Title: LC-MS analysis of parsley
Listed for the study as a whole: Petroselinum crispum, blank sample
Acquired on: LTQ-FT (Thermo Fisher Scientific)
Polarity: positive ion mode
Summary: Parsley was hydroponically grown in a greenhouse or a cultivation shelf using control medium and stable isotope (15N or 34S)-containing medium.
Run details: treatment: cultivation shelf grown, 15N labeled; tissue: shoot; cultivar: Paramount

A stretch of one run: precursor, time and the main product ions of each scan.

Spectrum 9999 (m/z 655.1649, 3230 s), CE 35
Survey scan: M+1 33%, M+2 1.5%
207.0829	85
271.1089	8
272.1592	10
273.1233	8
274.1395	4
287.0977	100
329.0522	19
333.0886	3
351.2845	3
353.1929	5
369.1417	99
395.2537	7
413.2823	3
449.1772	7
479.3019	17
520.1675	4
521.2280	5
522.2502	11
611.0935	4
619.3880	3
636.3486	21
637.2430	20

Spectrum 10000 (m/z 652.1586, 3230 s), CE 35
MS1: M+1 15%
271.1132	100
272.0591	12
313.1465	1
403.1928	2
433.1089	4
434.2388	1
475.2037	4
501.2675	2
519.1757	63
520.1932	13
565.0682	5
633.2337	2

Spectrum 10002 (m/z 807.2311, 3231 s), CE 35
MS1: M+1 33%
271.0701	89
313.1041	2
433.0926	9
475.2183	3
501.2058	2
519.1090	100
559.3331	5
721.2009	2
789.2031	3

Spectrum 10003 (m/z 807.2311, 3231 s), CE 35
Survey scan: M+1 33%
271.0887	80
272.1001	8
313.2335	1
433.0952	10
434.1802	1
475.1749	4
501.2173	3
519.1980	100
520.2402	17
541.2745	1
559.2534	6
560.2438	2
721.1922	2
789.2509	2

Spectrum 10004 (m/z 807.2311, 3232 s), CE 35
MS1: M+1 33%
271.0994	73
272.0992	46
314.2454	1
433.1344	5
434.1572	7
475.2079	2
476.1725	3
501.3142	1
502.2168	2
519.2051	60
520.1819	100
521.2117	4
542.3458	1
559.3957	3
560.2870	6
722.2733	3
790.2600	4

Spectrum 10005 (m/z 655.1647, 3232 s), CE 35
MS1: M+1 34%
207.0887	91
271.0833	5
272.2135	17
273.1486	9
274.1498	4
287.0931	92
291.1676	4
329.1942	21
351.0892	6
369.0449	100
395.2314	6
431.2098	4
449.1635	7
479.4122	11
520.1593	8
521.1522	6
522.2574	11
609.8618	6
611.2051	4
619.3599	5
636.2778	17
637.2437	29

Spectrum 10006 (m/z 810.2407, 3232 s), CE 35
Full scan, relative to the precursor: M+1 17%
271.0858	71
272.0586	52
273.0598	32
274.2371	2
314.2260	2
433.1150	5
434.1991	8
435.1243	7
475.1708	2
476.1065	2
477.1305	3
502.0452	2
503.3065	3
519.2236	40
520.2039	64
521.1627	100
522.1783	5
559.2371	3
560.2557	5
561.2762	10
723.4080	5
791.2579	6

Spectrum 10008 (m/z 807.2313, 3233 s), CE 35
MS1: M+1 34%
271.0698	87
313.2061	2
433.0842	9
475.2513	4
501.2081	2
519.1456	100
541.4505	1
559.3680	6
721.1785	2
789.2937	2

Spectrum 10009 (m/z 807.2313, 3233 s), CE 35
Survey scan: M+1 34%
253.1666	1
271.1031	80
272.1147	10
313.1860	2
433.1041	10
434.2130	1
475.1797	3
476.2087	1
483.3050	1
501.2382	2
519.1971	100
520.2385	18
541.1947	1
559.2656	7
560.2620	3
721.2068	2
789.2673	3

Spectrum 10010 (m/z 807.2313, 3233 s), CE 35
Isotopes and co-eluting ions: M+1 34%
271.1265	74
272.1018	44
313.1797	1
433.1334	5
434.1873	8
475.2344	2
476.2826	3
501.3212	2
502.2256	3
519.2019	56
520.1720	100
521.2418	3
542.2953	1
559.3585	3
560.3112	6
722.2524	4
790.2888	3

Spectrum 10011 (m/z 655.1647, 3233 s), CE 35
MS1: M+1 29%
207.0190	95
271.1072	9
272.0780	18
273.1566	17
274.1115	6
287.1777	100
329.1763	14
369.1735	100
395.2379	6
431.1756	6
449.2775	7
479.3875	5
520.2950	9
521.1796	5
522.1872	18
568.2498	5
610.6990	7
611.4390	5
622.6173	7
623.4253	6
636.2605	36
637.2973	34

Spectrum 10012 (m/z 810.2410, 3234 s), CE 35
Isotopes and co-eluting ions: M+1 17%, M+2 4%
271.0930	67
272.1019	47
273.0898	26
433.1365	5
434.1764	6
435.1054	6
475.1863	2
477.2683	3
502.2607	2
503.2733	2
519.2109	37
520.1743	59
521.1403	100
522.2278	8
543.4230	2
559.2533	3
560.2314	4
561.2919	8
562.3227	2
723.3088	4
791.1896	5
792.2059	1
